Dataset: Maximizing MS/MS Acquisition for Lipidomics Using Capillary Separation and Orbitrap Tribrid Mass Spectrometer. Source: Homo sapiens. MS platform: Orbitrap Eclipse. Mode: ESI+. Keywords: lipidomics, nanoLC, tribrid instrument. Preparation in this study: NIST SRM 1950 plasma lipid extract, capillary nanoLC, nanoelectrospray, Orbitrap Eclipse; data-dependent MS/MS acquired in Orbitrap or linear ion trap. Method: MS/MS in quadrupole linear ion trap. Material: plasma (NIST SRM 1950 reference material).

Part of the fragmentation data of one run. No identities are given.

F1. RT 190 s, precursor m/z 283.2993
#MZ;I
142.034;100
88.022;34
54.980;11

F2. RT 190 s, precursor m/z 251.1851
#MZ;I
59.027;100
235.097;61
195.989;30
56.944;26
234.115;21
98.967;20
100.999;19
229.095;18
192.154;18
59.921;16
223.990;14
149.969;12
94.961;10
154.089;10
163.101;10
148.030;9
193.175;8
80.947;7
207.925;6
70.987;6
149.128;6
106.906;6

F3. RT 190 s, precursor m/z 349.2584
#MZ;I
147.036;100
56.953;31
228.987;26
148.937;19
261.257;12
161.155;11
99.023;10
195.070;10
100.974;9
331.253;9
85.009;8
213.142;8
176.987;8
95.072;8
159.073;8
204.808;7
162.878;6
290.139;6
178.855;6
260.790;6
71.011;6
257.236;6

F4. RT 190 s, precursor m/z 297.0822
#MZ;I
228.020;100
226.081;56
226.918;51
98.997;36
281.990;21
92.080;20
73.047;18
90.962;17
283.833;14
56.967;14
92.885;12
282.837;12
68.922;11
97.062;10
228.853;10
82.979;10
284.190;9
81.080;9
74.995;9
95.020;8
229.793;8
73.896;8

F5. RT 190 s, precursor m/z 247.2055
#MZ;I
223.988;100
121.042;89
229.055;53
173.206;49
81.014;44
145.012;44
100.108;43
201.108;43
93.099;38
57.029;38
177.092;37
159.051;37
123.028;35
68.971;33
116.141;31
105.051;31
211.236;30
95.121;30
114.982;30
71.047;30
147.154;29
107.097;27

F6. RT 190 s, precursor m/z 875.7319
#MZ;I
450.332;100
449.463;89
551.711;37
450.835;30
449.067;28
760.696;28
468.343;26
616.275;25
668.726;20
652.352;18
246.873;17
185.178;17
522.822;17
463.344;16
653.723;16
371.022;16
515.106;15
543.870;15
555.091;14
216.810;14
664.407;14
508.450;13

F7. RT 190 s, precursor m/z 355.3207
#MZ;I
285.001;100
73.025;56
91.064;55
268.960;9
57.017;5

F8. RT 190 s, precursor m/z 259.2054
#MZ;I
214.999;100
158.873;85
100.993;71
54.981;49
57.009;43
241.053;40
213.077;39
167.027;38
128.874;37
98.964;37
184.920;34
199.126;33
217.022;32
175.002;32
147.162;30
156.895;28
160.895;28
203.206;26
109.083;26
111.074;24
182.912;24
121.111;22

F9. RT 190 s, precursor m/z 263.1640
#MZ;I
109.006;100
123.119;88
56.930;79
217.112;74
68.963;68
135.066;62
81.083;58
189.135;54
95.036;53
149.018;49
218.908;47
132.984;45
145.109;37
217.897;36
227.251;34
121.120;34
106.879;33
137.133;32
161.089;32
165.979;31
245.106;30
162.944;29

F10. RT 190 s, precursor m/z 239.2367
#MZ;I
221.080;100
91.033;44
72.954;34
105.011;23
89.078;20
56.966;17
123.069;14
109.066;11
133.111;10
197.018;9
163.039;9
179.004;8
69.017;8
95.070;7
183.142;7
59.067;7
203.050;6
81.076;6
83.093;6
193.045;6
148.928;6
161.071;5

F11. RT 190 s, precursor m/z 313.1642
#MZ;I
91.082;100
92.104;52
225.124;51
148.927;35
150.031;25
81.039;21
225.998;10
99.106;6

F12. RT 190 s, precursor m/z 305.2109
#MZ;I
164.019;100
305.214;73
110.922;38
109.140;38
287.176;27
259.152;26
56.968;24
69.016;22
112.053;19
203.043;18
133.054;17
230.992;17
81.071;16
269.238;16
121.098;15
95.065;15
161.014;14
71.050;14
175.111;12
217.181;12
229.207;11
211.249;10

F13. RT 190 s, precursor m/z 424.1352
#MZ;I
99.110;100
100.037;51
256.232;42
203.063;39
365.257;32
276.048;32
380.877;28
408.165;26
335.394;25
383.064;24
407.176;23
299.152;22
261.158;22
148.895;21
121.029;19
159.201;18
319.273;17
57.006;17
269.231;16
241.088;16
197.111;16
316.871;15

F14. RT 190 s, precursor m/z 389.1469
#MZ;I
128.986;100
146.981;97
222.870;83
225.028;82
285.075;78
148.938;65
110.956;60
228.898;58
226.993;54
371.082;54
123.102;51
241.055;40
356.238;37
228.137;36
328.950;34
226.006;33
214.894;29
148.082;29
287.087;29
300.920;28
248.010;27
268.994;27

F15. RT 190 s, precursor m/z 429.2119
#MZ;I
358.804;100
98.949;78
359.191;76
204.084;57
73.009;53
90.998;42
149.042;35
202.982;33
340.995;32
205.086;32
166.926;26
209.030;25
70.993;19
186.137;19
140.098;18
185.095;14
342.858;12
139.091;12
120.993;10
122.112;9
56.994;7
225.133;7

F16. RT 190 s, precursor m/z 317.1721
#MZ;I
111.094;100
260.970;84
56.926;79
299.029;78
86.118;77
257.021;76
176.909;67
87.063;66
253.061;65
160.988;65
274.713;59
153.101;55
199.060;49
271.053;47
83.063;47
120.976;44
213.072;44
273.280;43
155.036;42
126.983;42
185.216;42
282.098;41

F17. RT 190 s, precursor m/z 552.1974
#MZ;I
239.057;100
240.976;71
221.039;66
223.043;50
225.020;46
371.081;45
240.018;41
227.036;41
301.044;28
149.007;26
299.042;25
297.252;24
222.047;22
296.031;19
296.882;17
166.990;16
225.975;15
369.003;14
357.167;12
295.274;11
300.084;11
294.947;9

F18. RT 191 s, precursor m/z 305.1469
#MZ;I
164.050;100
111.068;21
68.977;18
259.077;15
287.316;15
95.112;14
109.104;12
112.149;12
107.048;11
245.254;11
122.952;10
121.111;8
69.992;8
191.015;8
158.989;7
241.088;7
105.027;7
82.895;7
161.039;7
56.950;7
124.900;6
235.278;6

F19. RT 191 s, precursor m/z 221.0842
#MZ;I
148.945;100
91.063;25
73.039;22
93.026;14
177.043;11
75.005;10
209.026;8
123.132;4
74.100;4

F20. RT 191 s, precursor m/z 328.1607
#MZ;I
238.979;100
221.050;76
225.029;36
98.958;25
233.994;11
73.018;10
238.209;8
71.037;7
251.722;7
226.941;6
91.006;6
67.098;5
252.120;5
56.995;5
251.125;5
153.015;4

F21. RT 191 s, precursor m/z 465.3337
#MZ;I
361.963;100
360.935;56
432.116;32
343.889;25
359.897;24
73.072;21
448.002;19
148.932;14
430.990;14
301.074;12
446.996;12
373.327;12
74.057;11
343.008;11
225.050;11
414.791;10
185.163;10
318.812;9
184.091;9
224.034;8
150.930;8
230.922;8

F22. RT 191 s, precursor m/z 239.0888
#MZ;I
239.087;100
221.128;49
91.020;29
73.008;23
44.992;13
89.039;13
105.025;12
56.969;9
123.060;7
94.967;7
121.046;5
58.977;4
163.045;4
133.003;4
81.045;3
193.022;3
197.063;3
137.004;3
211.032;3
161.014;3
97.116;2
221.857;2

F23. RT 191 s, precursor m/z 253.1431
#MZ;I
98.916;100
197.002;69
141.034;59
56.956;48
123.015;37
229.011;33
97.054;31
95.113;29
179.019;28
109.127;26
80.947;24
235.028;21
68.974;21
207.158;19
199.085;17
84.978;16
134.979;15
121.058;15
151.091;15
111.141;14
133.071;14
71.043;13

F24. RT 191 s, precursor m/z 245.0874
#MZ;I
162.994;100
160.971;72
144.988;68
55.035;68
204.074;65
217.025;48
221.914;45
99.072;43
84.067;31
227.134;28
218.953;22
55.907;20
214.866;16
133.141;15
86.005;14
185.067;13
203.175;12
202.148;12
109.138;11
119.030;11
72.920;10
97.063;9

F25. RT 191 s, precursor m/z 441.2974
#MZ;I
99.029;100
352.078;43

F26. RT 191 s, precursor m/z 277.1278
#MZ;I
235.122;100
56.994;53
157.071;37
159.097;24
221.087;21
176.984;13
98.939;13
189.076;12
259.291;11
160.959;11
170.969;10
133.073;9
165.139;9
123.003;9
183.106;8
230.953;8
136.975;8
95.054;7
174.949;6
147.049;6
214.910;6
185.223;5

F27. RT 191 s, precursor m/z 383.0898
#MZ;I
241.995;100
327.033;77
126.096;50
216.003;37
260.009;34
95.088;27
241.034;22
259.231;21
322.909;20
197.065;16
93.059;15
225.128;15
66.916;15
155.030;14
125.118;13
281.167;13
267.020;13
159.940;13
295.145;12
81.057;12
90.901;12
169.930;12

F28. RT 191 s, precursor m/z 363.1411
#MZ;I
148.982;100
57.018;36
251.179;6
345.100;5

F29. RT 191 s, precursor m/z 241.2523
#MZ;I
56.984;100
223.069;85
109.138;71
69.093;66
196.895;60
104.974;59
83.044;58
54.965;53
97.003;44
185.001;41
157.046;38
92.991;35
213.079;34
85.069;33
70.996;32
99.058;32
135.067;30
81.057;29
121.163;29
113.088;28
167.077;27
95.108;26

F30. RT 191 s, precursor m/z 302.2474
#MZ;I
99.052;100
101.999;15
213.051;13
140.994;9
123.052;8
57.004;7
66.984;5
113.040;5
93.063;5
81.043;4
101.002;4

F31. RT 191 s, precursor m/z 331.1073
#MZ;I
99.056;100
108.082;42
228.914;21
271.025;19
54.932;11
176.967;10
149.051;7
90.952;7
72.927;6
174.867;6
313.344;5
313.015;5
81.049;5
56.949;5
117.110;4

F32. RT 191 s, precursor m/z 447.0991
#MZ;I
148.931;100
360.973;80
71.039;28
85.080;24
72.967;23
167.069;23
99.031;21
56.929;20
343.129;14
359.099;13
222.978;10
360.052;10
342.733;7
225.246;7
327.104;6
224.882;6
344.905;5
150.944;5
430.269;5
429.082;5
358.769;4
362.059;4

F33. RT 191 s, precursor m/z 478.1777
#MZ;I
371.076;100
239.087;82
301.011;77
227.013;77
225.027;71
297.049;63
149.019;63
223.082;59
221.070;57
241.081;57
298.964;52
167.016;40
226.031;35
240.011;33
295.074;32
300.073;25
354.978;21
151.024;21
169.012;20
222.022;20
296.075;19
72.981;18

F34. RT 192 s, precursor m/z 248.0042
#MZ;I
224.997;100
230.110;65
127.055;53
159.987;36
163.984;35
130.052;34
97.027;34
101.073;33
128.130;32
202.146;31
56.986;28
171.036;27
237.962;26
81.007;24
233.002;23
122.160;21
86.007;20
42.938;20
176.953;20
109.115;19
70.961;18
111.105;18

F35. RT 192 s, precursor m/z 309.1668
#MZ;I
58.928;100
122.976;18
56.975;9
117.146;7
291.052;7
213.010;7
121.044;6
109.135;5

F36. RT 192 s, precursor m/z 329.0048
#MZ;I
91.034;100
98.900;61
148.897;42
241.149;33
223.164;19
226.929;17
267.114;14
221.038;12
249.259;10
231.201;10
163.984;9
57.069;9
153.090;7
239.068;7
175.007;7
189.188;6
155.131;6
224.931;6
240.142;5
119.041;5
135.138;5
80.969;5

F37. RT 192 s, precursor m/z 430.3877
#MZ;I
359.957;100
205.059;26
73.011;23
149.129;21
91.108;21
359.161;20
342.041;17
166.893;15
139.077;15
204.090;15
99.022;14
141.059;14
57.034;13
167.973;11
186.206;10
70.899;10
340.921;9
203.180;9
167.218;8
358.790;8
149.963;7
122.014;7

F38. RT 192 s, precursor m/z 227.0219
#MZ;I
108.052;100
100.111;78
69.093;27
54.927;22
114.089;17
150.986;15
115.084;14
83.012;11
88.094;10
95.084;9
123.061;9
105.006;7
201.025;7
80.965;7
97.134;6
73.044;5
111.056;5
145.054;5
99.112;5
119.059;4
42.906;4
159.096;4

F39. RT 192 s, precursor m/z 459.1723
#MZ;I
225.023;100
239.099;86
166.949;78
226.018;65
240.020;55
148.989;43
221.014;38
150.066;34
222.137;33
299.918;30
298.888;30
90.973;28
300.256;27
168.021;24
370.213;19
296.020;17
73.073;16
281.737;15
294.986;15
228.024;13
313.986;12
280.996;11

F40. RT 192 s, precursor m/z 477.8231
#MZ;I
372.119;100
298.057;73
221.068;61
238.984;60
222.038;50
355.869;45
226.968;45
300.221;43
370.259;42
226.053;41
274.198;38
302.181;38
149.170;37
240.084;37
460.489;37
90.988;33
301.877;33
429.216;32
351.071;31
410.412;28
296.178;28
175.079;27

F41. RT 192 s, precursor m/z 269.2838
#MZ;I
99.055;100
54.920;30
57.005;7
80.978;6
83.066;6

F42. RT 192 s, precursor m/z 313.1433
#MZ;I
139.031;100
203.154;67
91.048;50
149.086;49
56.980;35
121.028;34
54.951;31
226.081;31
92.066;29
71.044;27
97.040;25
227.001;23
185.003;21
149.966;16
151.026;14
224.976;12
69.031;12
93.032;10
99.068;9
81.978;9
111.020;9
83.052;8

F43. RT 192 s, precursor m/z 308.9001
#MZ;I
58.985;100
123.073;31
56.928;10
212.982;6
291.142;6
249.100;6
291.917;5
206.936;4

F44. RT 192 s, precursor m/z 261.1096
#MZ;I
149.002;100
243.206;100
219.069;90
159.891;88
95.045;78
56.974;74
161.031;73
215.982;68
123.057;67
154.932;64
112.957;64
215.048;51
158.970;47
130.964;46
106.959;46
200.871;46
233.103;41
112.015;41
85.004;40
92.990;35
151.016;33
81.053;33

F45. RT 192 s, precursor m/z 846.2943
#MZ;I
294.929;100
221.063;61
239.159;44
225.103;29
714.150;29
299.333;26
368.969;25
568.406;23
166.963;23
601.351;22
434.996;16
298.863;15
632.711;14
730.291;12
148.920;12
712.882;11
563.391;11
369.325;11
728.048;11
557.189;10
494.110;10
438.841;10

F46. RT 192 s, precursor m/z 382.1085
#MZ;I
240.838;100
58.965;74
164.041;73
101.061;70
114.983;68
241.250;46
322.258;37
346.957;35
258.955;32
196.988;30
283.713;30
195.024;29
364.140;28
191.103;27
215.182;27
68.880;26
304.213;23
143.117;22
336.255;22
96.996;22
293.864;22
218.966;21

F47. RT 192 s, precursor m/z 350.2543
#MZ;I
350.254;100
99.057;52
171.036;37
147.036;30
209.049;29
70.894;26
143.116;26
229.868;19
217.178;18
135.037;17
228.873;15
147.813;15
201.989;15
216.028;13
57.014;13
133.000;13
126.086;12
113.095;11
332.663;10
137.119;10
83.035;10
96.930;10

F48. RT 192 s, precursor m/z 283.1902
#MZ;I
142.075;100
88.069;38
54.896;10

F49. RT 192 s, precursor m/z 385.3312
#MZ;I
225.096;100
239.060;50
221.047;42
299.106;27
148.977;21
167.010;17
73.053;17
91.037;16
227.038;15
295.098;14
99.062;12
313.033;5

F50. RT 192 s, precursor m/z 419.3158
#MZ;I
172.083;100
171.110;87
71.021;53
403.391;36
85.054;24
72.002;24
149.871;21
123.127;20
165.043;16
167.966;15
58.017;14
260.766;13
390.322;13
127.172;12
56.983;12
410.841;11
193.993;11
346.908;11
148.977;10
297.171;9
402.820;8
375.030;8

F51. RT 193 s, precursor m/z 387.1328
#MZ;I
226.963;100
225.045;81
301.023;38
241.139;36
223.063;36
221.028;32
239.068;29
225.990;28
91.034;26
167.035;24
297.131;23
149.097;22
299.064;15
240.156;13
229.066;12
73.018;10
151.039;8
169.028;8
93.059;8
298.129;8
299.992;7
246.083;7

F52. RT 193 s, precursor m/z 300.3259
#MZ;I
281.939;100
57.006;73
122.918;35
284.070;34
283.226;33
97.136;28
84.986;28
84.073;27
111.036;27
282.319;23
71.060;22
69.071;22
98.941;21
83.028;20
247.068;17
94.995;17
167.122;15
135.163;15
86.059;14
88.945;13
244.190;12
158.879;12

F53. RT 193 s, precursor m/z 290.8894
#MZ;I
121.133;100
196.896;33
104.986;27
57.024;26
213.069;15
216.993;13
178.920;13
273.079;13
123.054;10
132.929;9
58.919;9
263.002;8
109.080;8
177.018;8
218.748;8
110.947;7
135.162;7
230.827;6
163.166;6
171.053;6
202.228;6
70.963;6

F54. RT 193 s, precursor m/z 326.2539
#MZ;I
58.974;100
71.002;60
183.017;46
121.051;42
56.974;33
85.109;29
89.018;22
88.062;18
309.088;17
179.149;16
165.018;15
116.983;15
242.233;14
101.116;12
146.893;12
225.037;11
175.038;10
98.915;10
224.036;9
280.092;9
255.098;8
70.099;8

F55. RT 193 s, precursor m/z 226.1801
#MZ;I
54.963;100
83.040;51
72.980;19
209.084;9
107.121;5
57.021;4
95.006;4

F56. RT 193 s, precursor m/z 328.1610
#MZ;I
99.030;100
240.104;13
174.874;12
222.280;10
176.995;7
239.099;5

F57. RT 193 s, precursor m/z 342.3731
#MZ;I
56.965;100
73.096;57
99.032;54
82.987;51
100.083;38
85.098;36
91.008;29
324.228;22
222.970;21
70.989;20
142.066;20
109.119;19
279.131;19
201.094;16
326.097;16
194.975;14
136.834;12
131.901;12
134.892;12
163.062;11
160.959;11
96.012;10

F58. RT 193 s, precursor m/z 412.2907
#MZ;I
87.027;100
58.946;85
100.051;75
332.002;53
100.993;53
327.183;50
370.128;49
83.076;46
265.289;45
377.159;41
395.269;40
210.018;37
151.127;34
327.793;33
213.048;28
259.258;27
227.133;26
299.368;25
56.976;24
252.139;23
307.149;22
365.984;21

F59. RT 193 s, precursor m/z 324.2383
#MZ;I
58.962;100
115.146;51
101.036;43
289.352;39
141.899;35
97.017;26
145.158;26
208.179;24
112.914;23
265.867;22
86.977;22
116.922;21
211.110;21
212.103;17
318.818;17
100.066;17
250.033;16
182.922;15
242.253;15
150.157;14
134.155;14
69.093;13

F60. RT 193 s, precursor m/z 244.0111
#MZ;I
83.023;100
55.029;88
160.019;26
72.925;26
215.976;14
157.864;11
85.018;11
112.090;9
129.979;7
132.004;5
226.093;5
233.985;4

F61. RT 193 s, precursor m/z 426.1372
#MZ;I
228.929;100
270.991;94
101.016;46
210.092;27
391.272;15
380.067;14
57.039;13
100.133;10
282.337;9
349.011;9
58.895;9
336.084;9
99.080;9
313.245;8
114.022;8
409.207;8
408.304;7
391.705;7
228.257;6
268.171;6
158.144;6
332.180;6

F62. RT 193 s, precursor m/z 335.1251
#MZ;I
151.054;100
276.302;94
318.247;88
274.990;54
294.229;44
255.125;43
203.046;43
201.119;40
233.883;37
291.294;32
91.062;32
86.107;31
273.758;28
88.914;27
83.998;27
202.244;27
194.903;27
116.866;26
127.032;26
101.014;25
178.080;25
114.030;25

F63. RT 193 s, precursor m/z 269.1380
#MZ;I
99.003;100
100.029;81
54.908;46
57.014;28
157.940;24
81.072;12
70.993;11
94.966;10
55.987;9
234.037;9
235.238;9
136.178;8
109.108;6
82.931;6
242.096;6
97.040;6
137.011;6
181.088;6
198.129;6
121.136;5
83.949;5
103.004;5
